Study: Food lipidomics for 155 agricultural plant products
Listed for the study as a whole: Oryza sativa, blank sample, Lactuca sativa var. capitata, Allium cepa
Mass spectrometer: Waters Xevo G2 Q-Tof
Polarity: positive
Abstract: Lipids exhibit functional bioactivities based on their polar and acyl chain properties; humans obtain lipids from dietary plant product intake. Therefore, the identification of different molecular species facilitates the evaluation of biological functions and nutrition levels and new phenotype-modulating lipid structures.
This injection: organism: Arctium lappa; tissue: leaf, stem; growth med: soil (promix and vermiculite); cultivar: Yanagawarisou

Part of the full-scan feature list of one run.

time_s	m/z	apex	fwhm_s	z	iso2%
570	125.105	4.0e2	5	-	-
570	392.292	6.0e2	7	-	-
570	1375.273	4.0e2	2	-	-
571	697.481	3.3e2	2	-	-
571	646.655	2.8e2	4	-	-
571	327.300	5.9e2	3	-	-
571	245.223	3.6e2	4	-	-
572	818.747	9.2e2	4	-	-
572	860.802	9.1e2	3	1	-
572	909.648	4.9e2	4	1	-
572	820.765	4.1e2	3	-	-
572	856.808	2.9e2	3	-	-
572	922.863	3.5e2	2	-	-
572	170.130	1.3e3	1	-	-
572	1424.389	8.7e2	2	-	-
572	1428.416	5.5e2	2	1	-
572	734.674	5.0e2	2	-	-
572	397.382	4.9e2	3	-	-
572	859.803	1.2e3	5	-	-
572	188.961	1.2e3	1	-	-
572	169.133	1.1e3	2	-	-
572	536.435	6.2e2	2	-	-
572	411.394	5.8e2	2	-	-
572	715.495	5.2e2	4	-	-
572	128.110	3.6e2	3	-	-
572	824.736	3.1e2	4	-	-
573	713.483	6.1e2	2	-	-
573	907.653	4.9e2	2	1	-
573	1347.256	4.7e2	2	-	-
573	734.685	4.4e2	6	-	-
573	205.196	4.3e2	1	-	-
573	1353.250	3.6e2	1	-	-
573	1428.400	7.0e2	6	-	-
573	1467.425	3.5e2	3	1	-
573	391.284	1.3e3	4	-	-
573	1426.444	7.6e2	2	-	-
573	1428.369	4.6e2	2	-	-
573	199.166	3.9e2	4	-	-
573	781.564	3.2e2	2	-	-
573	860.807	8.2e2	2	-	-
573	893.544	5.2e2	2	-	-
573	708.670	5.2e2	2	-	-
574	1426.411	1.1e3	3	1	-
574	190.956	5.8e2	4	-	-
574	1022.875	3.8e2	2	-	-
574	1023.901	3.6e2	2	-	-
574	872.577	1.0e3	6	-	-
574	536.443	6.8e2	2	-	-
574	1020.888	5.9e2	2	-	-
574	715.513	4.8e2	3	1	-
574	894.542	7.8e2	1	-	-
574	872.564	7.7e2	4	1	-
574	820.779	5.4e2	2	-	-
574	716.535	4.3e2	2	-	-
574	871.575	1.1e3	2	-	-
574	279.159	5.3e2	3	-	-
574	689.498	2.9e2	2	-	-
575	756.552	4.2e2	6	-	-
575	930.846	3.1e2	2	1	-
575	183.147	3.0e2	2	-	-
575	169.129	3.0e2	1	-	-
575	427.372	3.2e2	3	-	-
575	147.937	5.5e2	2	-	-
576	241.205	3.6e2	6	-	-
576	1096.764	3.1e2	2	-	-
576	714.503	1.3e3	7	-	-
576	758.577	5.8e2	1	-	-
576	856.816	4.0e2	2	-	-
576	338.340	5.1e2	3	-	-
576	167.031	3.1e2	2	-	-
576	719.730	1.1e3	6	1	-
576	682.656	4.6e2	1	-	-
576	716.519	4.4e2	3	-	-
577	537.443	4.2e2	5	-	-
577	711.682	3.5e2	1	-	-
577	1009.879	3.2e2	2	-	-
577	1049.910	5.7e2	4	-	-
577	1097.762	5.5e2	4	-	-
577	893.557	4.9e2	2	-	-
577	956.858	4.7e2	3	-	-
577	411.394	4.2e2	3	-	-
577	694.648	3.5e2	3	-	-
577	957.868	6.3e2	4	-	-
577	1032.908	5.1e2	4	1	-
578	856.811	1.2e3	7	-	-
578	536.446	6.6e2	1	-	-
578	710.686	5.9e2	5	-	-
578	691.509	5.7e2	5	-	-
578	894.542	5.5e2	2	1	-
578	259.239	4.7e2	3	-	-
578	688.480	4.3e2	2	-	-
578	720.748	4.2e2	2	-	-
578	880.835	2.9e2	2	-	-
578	1008.880	1.3e3	2	-	-
578	751.702	3.3e2	2	-	-
578	147.932	1.1e3	15	-	-
578	902.891	5.2e2	3	-	-
578	713.498	3.3e2	5	-	-
578	1048.930	1.1e3	5	-	-
578	188.959	7.9e2	10	-	-
578	978.902	3.4e2	4	-	-
578	873.585	3.0e2	5	-	-
579	688.698	1.0e3	3	1	-
579	782.581	5.6e2	5	-	-
579	575.498	5.0e2	3	-	-
579	697.475	5.0e2	4	-	-
579	169.137	4.8e2	4	-	-
579	689.502	3.4e2	3	-	-
579	714.538	3.3e2	4	-	-
580	170.129	8.9e2	9	-	-
580	1035.952	3.1e2	2	-	-
580	882.830	4.3e2	6	1	-
580	1050.915	3.4e2	8	-	-
581	872.570	5.8e2	4	-	-
581	1090.907	3.5e2	5	-	-
581	118.085	3.4e2	4	-	-
582	149.933	6.3e2	5	-	-
582	1041.817	3.9e2	7	-	-
582	1094.928	2.8e2	5	-	-
582	1025.841	1.2e3	6	1	50
582	1034.907	7.0e2	4	1	-
582	1136.969	6.5e2	8	1	-
582	170.127	6.1e2	6	-	-
582	759.569	3.0e2	7	-	-
583	1111.749	1.4e3	9	1	-
583	1110.748	9.8e2	7	-	-
583	1091.925	7.3e2	7	-	-
583	713.475	4.3e2	4	-	-
583	427.380	3.3e2	4	-	-
584	1004.853	5.9e2	3	-	-
584	1110.789	5.0e2	4	-	-
584	1150.969	4.3e2	6	-	-
584	1087.918	6.2e2	4	1	-
584	170.133	5.1e2	2	-	-
584	688.490	3.8e2	7	-	-
584	1138.971	3.4e2	4	-	-
585	1109.745	1.3e3	9	-	-
585	1049.908	9.1e2	6	-	-
585	749.621	4.1e2	5	-	-
585	950.847	3.5e2	5	-	-
586	714.506	9.6e2	9	-	-
586	908.809	1.0e3	3	-	-
586	697.480	3.6e2	9	-	-
586	982.874	3.2e2	4	-	-
587	716.502	2.9e2	8	-	-
587	1278.119	2.9e2	2	-	-
588	906.838	2.8e2	2	-	-
588	638.685	5.7e2	4	-	-
588	169.132	5.2e2	8	-	-
589	1110.760	6.8e2	2	-	-
589	139.124	4.6e2	4	-	-
589	719.443	3.3e2	4	-	-
590	716.525	3.8e2	2	-	-
590	858.816	3.0e2	3	-	-
590	536.439	6.6e2	5	-	-
590	1050.937	4.9e2	11	-	-
590	713.971	3.9e2	3	-	-
590	151.122	3.0e2	3	-	-
590	809.778	2.8e2	3	-	-
590	871.565	1.2e3	4	-	-
590	688.491	3.8e2	5	-	-
590	759.574	2.9e2	3	-	-
591	807.792	3.2e2	3	-	-
591	207.156	2.8e2	6	-	-
591	758.559	1.1e3	4	-	-
591	714.491	1.1e3	5	1	-
591	770.754	5.4e2	2	-	-
591	712.471	4.9e2	1	-	-
591	780.556	3.3e2	1	-	-
591	806.799	2.9e2	5	-	-
591	188.960	8.7e2	5	-	-
591	1501.390	4.3e2	2	-	-
591	1047.880	4.5e2	1	-	-
591	575.503	4.1e2	1	-	-
592	716.512	4.5e2	6	-	-
592	894.545	3.9e2	2	-	-
592	1034.905	3.5e2	2	-	-
592	872.580	7.9e2	4	-	-
592	1429.983	6.0e2	2	-	-
592	111.094	3.2e2	5	-	-
592	1498.440	6.6e2	1	-	-
592	758.580	5.5e2	1	-	-
592	167.031	3.6e2	3	-	-
592	907.530	3.3e2	2	-	-
593	536.444	6.7e2	4	-	-
593	893.537	6.2e2	6	-	-
593	129.105	3.3e2	3	-	-
593	391.285	1.3e3	20	-	-
593	758.565	5.6e2	1	-	-
593	279.158	3.3e2	2	-	-
593	1389.289	3.0e2	2	-	-
593	1504.433	3.0e2	3	-	-
593	149.932	1.1e3	13	-	-
593	1502.412	6.0e2	6	-	-
593	893.566	4.5e2	3	-	-
593	125.109	4.1e2	2	-	-
593	1048.907	3.5e2	2	-	-
593	673.491	2.8e2	4	-	-
593	714.504	1.3e3	4	-	-
593	846.809	1.1e3	6	-	-
593	1499.405	6.9e2	3	1	-
593	715.516	4.6e2	2	-	-
593	545.510	2.9e2	3	-	-
594	190.955	1.0e3	4	-	-
594	398.382	4.8e2	5	-	-
594	423.401	3.6e2	2	-	-
594	129.100	3.6e2	3	-	-
594	171.148	3.4e2	5	-	-
594	1503.374	6.8e2	3	-	-
594	713.486	4.9e2	6	-	-
594	1501.447	4.9e2	2	-	-
594	907.504	4.2e2	2	-	-
594	125.107	3.6e2	2	-	-
594	871.576	1.4e3	26	-	-
594	847.813	1.1e3	3	1	-
594	155.122	4.4e2	2	-	-
594	758.548	3.8e2	1	-	-
595	536.435	6.8e2	5	-	-
595	873.578	4.7e2	1	-	-
595	1503.408	4.6e2	3	-	-
595	695.450	4.1e2	2	-	-
595	900.817	3.9e2	2	-	-
595	397.380	1.0e3	4	-	-
595	932.861	9.1e2	3	1	25
595	710.665	4.4e2	1	-	-
595	1438.031	3.4e2	1	-	-
595	712.490	1.0e3	2	-	-
595	949.685	5.2e2	4	-	-
595	894.515	4.2e2	1	-	-
595	759.585	3.0e2	2	-	-
595	690.512	1.3e3	5	-	-
595	1498.418	7.5e2	2	-	-
595	279.165	4.6e2	2	-	-
595	907.524	3.8e2	1	-	-
595	908.531	3.7e2	3	-	-
595	780.559	3.6e2	7	-	-
595	866.859	3.5e2	3	-	-
596	695.463	6.4e2	5	-	-
596	947.662	6.1e2	2	-	-
596	697.487	4.1e2	2	-	-
596	715.506	1.1e3	3	-	-
596	188.957	9.5e2	7	-	-
596	1499.424	9.1e2	4	-	-
596	872.570	8.6e2	6	-	-
596	1501.407	6.8e2	4	-	-
596	688.491	6.4e2	3	-	-
596	114.090	4.6e2	2	-	-
596	899.841	3.9e2	1	-	-
596	713.497	3.2e2	2	-	-
596	718.539	2.8e2	4	-	-
596	410.390	1.3e3	3	-	-
596	1501.351	8.2e2	2	-	-
596	575.502	5.0e2	5	-	-
596	279.160	4.5e2	3	-	-
596	866.847	4.4e2	2	1	-
596	756.563	4.1e2	2	-	-
596	171.151	3.2e2	2	-	-
597	190.959	1.1e3	12	-	-
597	1503.431	5.4e2	2	-	-
597	716.547	3.7e2	1	-	-
597	392.283	3.6e2	3	-	-
597	1390.304	2.8e2	5	-	-
597	710.701	5.2e2	3	-	-
597	711.682	4.2e2	3	-	-
597	673.473	3.9e2	3	-	-
597	758.576	1.1e3	4	-	-
597	710.679	5.1e2	5	-	-
597	537.436	3.8e2	4	-	-
597	797.767	3.5e2	5	-	-
597	427.388	3.5e2	3	-	-
598	771.757	8.0e2	2	-	-
598	1020.862	6.0e2	2	-	-
598	893.523	4.9e2	1	-	-
598	241.206	3.8e2	3	-	-
598	809.776	6.3e2	5	-	-
598	169.132	6.0e2	8	-	-
598	167.036	4.0e2	6	-	-
598	207.166	3.0e2	2	-	-
598	392.294	4.3e2	3	-	-
598	128.106	2.9e2	5	-	-
599	782.571	5.3e2	3	1	-
599	151.125	3.0e2	2	-	-
599	183.153	5.4e2	2	-	-
599	1021.879	4.1e2	3	-	-
599	822.794	3.4e2	2	-	-
599	711.670	2.8e2	2	-	-
600	149.021	8.6e2	3	-	-
600	129.104	3.4e2	3	-	-
600	894.554	9.0e2	6	-	-
600	716.515	6.6e2	2	-	-
600	848.805	5.1e2	3	-	-
600	697.492	5.0e2	2	-	-
600	1034.893	4.7e2	3	1	-
600	188.953	4.0e2	3	-	-
600	751.702	3.9e2	4	-	-
600	158.154	3.4e2	3	-	-
600	884.846	3.3e2	7	-	-
600	188.963	5.1e2	4	-	-
600	545.511	1.0e3	5	-	-
600	691.724	6.6e2	3	-	-
600	860.826	4.8e2	3	-	-
600	893.540	4.3e2	2	-	-
600	760.557	2.9e2	1	-	-
601	872.579	8.5e2	4	1	-
601	171.149	4.0e2	3	-	-
601	888.849	2.8e2	3	-	-
601	691.713	8.7e2	5	-	-
601	911.830	6.8e2	1	-	-
601	710.687	4.3e2	3	-	-
601	695.463	3.1e2	1	-	-
601	907.537	2.9e2	2	-	-
602	546.508	4.8e2	4	-	-
602	338.344	4.3e2	4	-	-
602	170.130	1.1e3	19	-	-
602	758.566	7.3e2	3	-	-
602	846.821	4.2e2	3	-	-
602	713.502	3.8e2	4	-	-
602	207.160	3.3e2	2	-	-
602	847.809	3.2e2	2	-	-
602	690.507	1.4e3	4	-	-
602	536.438	7.2e2	4	-	-
602	952.890	5.4e2	3	-	-
602	129.100	3.4e2	4	-	-
602	118.086	3.0e2	7	-	-
602	139.121	3.0e2	3	-	-
602	783.557	7.4e2	1	-	-
602	190.958	7.3e2	3	-	-
602	984.888	4.2e2	1	-	-
603	894.540	4.4e2	2	1	-
603	846.810	5.9e2	3	-	-
603	111.090	4.9e2	1	-	-
603	688.484	4.2e2	3	-	-
603	1059.002	3.2e2	2	1	-
603	1000.727	5.5e2	2	-	-
603	183.148	4.8e2	3	-	-
603	714.513	1.2e3	2	-	-
603	241.202	3.8e2	2	-	-
604	893.524	8.3e2	1	-	-
604	913.848	3.5e2	5	-	-
604	737.697	2.9e2	2	-	-
604	690.718	8.0e2	2	-	-
604	1059.985	6.7e2	1	-	-
604	758.577	5.8e2	2	-	-
604	1037.938	4.4e2	3	-	-
604	149.023	9.3e2	4	-	-
604	847.793	5.1e2	2	-	-
604	1416.057	3.6e2	2	-	-
605	188.958	8.8e2	8	-	-
605	129.105	5.2e2	2	-	-
605	930.917	3.2e2	2	-	-
605	951.882	6.9e2	3	-	-
605	953.871	4.1e2	3	-	-
605	713.980	3.4e2	2	-	-
605	710.677	3.1e2	2	-	-
605	149.930	1.1e3	4	-	-
605	169.133	5.9e2	2	-	-
605	690.704	4.2e2	2	-	-
605	1076.958	4.0e2	5	-	-
605	207.153	2.9e2	2	-	-
605	171.146	2.8e2	3	-	-
605	912.852	1.3e3	2	-	-
605	695.462	7.1e2	2	-	-
605	1076.981	6.8e2	3	-	-
605	999.693	5.0e2	3	1	-
605	736.711	3.1e2	3	-	-
605	951.845	3.1e2	2	-	-
606	391.288	1.2e3	3	-	-
606	715.508	4.2e2	3	-	-
606	1036.965	3.4e2	2	-	-
606	984.897	6.5e2	1	-	-
606	1002.715	6.0e2	2	-	-
606	780.550	3.3e2	4	-	-
606	985.871	2.9e2	1	-	-
606	759.575	2.8e2	1	-	-
606	190.956	6.4e2	2	-	-
607	747.763	1.3e3	4	-	-
607	169.136	9.3e2	1	-	-
607	155.118	4.6e2	2	-	-
607	1001.691	3.6e2	2	-	-
607	575.511	3.6e2	2	-	-
607	111.092	3.2e2	3	-	-
607	1058.996	2.9e2	2	-	-
607	872.579	7.9e2	4	-	-
607	893.541	4.6e2	4	-	-
607	886.836	6.9e2	2	-	-
607	536.444	4.5e2	2	-	-
607	716.521	4.2e2	7	-	-
607	984.875	3.6e2	4	-	-
607	167.033	3.2e2	4	-	-
607	1075.974	2.8e2	2	-	-
608	884.850	1.3e3	2	-	-
608	410.385	6.4e2	1	-	-
608	1001.708	5.0e2	2	-	-
608	710.673	3.2e2	2	-	-
608	128.108	2.9e2	6	-	-
608	714.510	9.5e2	4	-	-
608	758.576	4.8e2	3	-	-
608	414.416	4.8e2	2	-	-
608	169.132	6.7e2	3	-	-
609	747.755	9.7e2	3	1	-
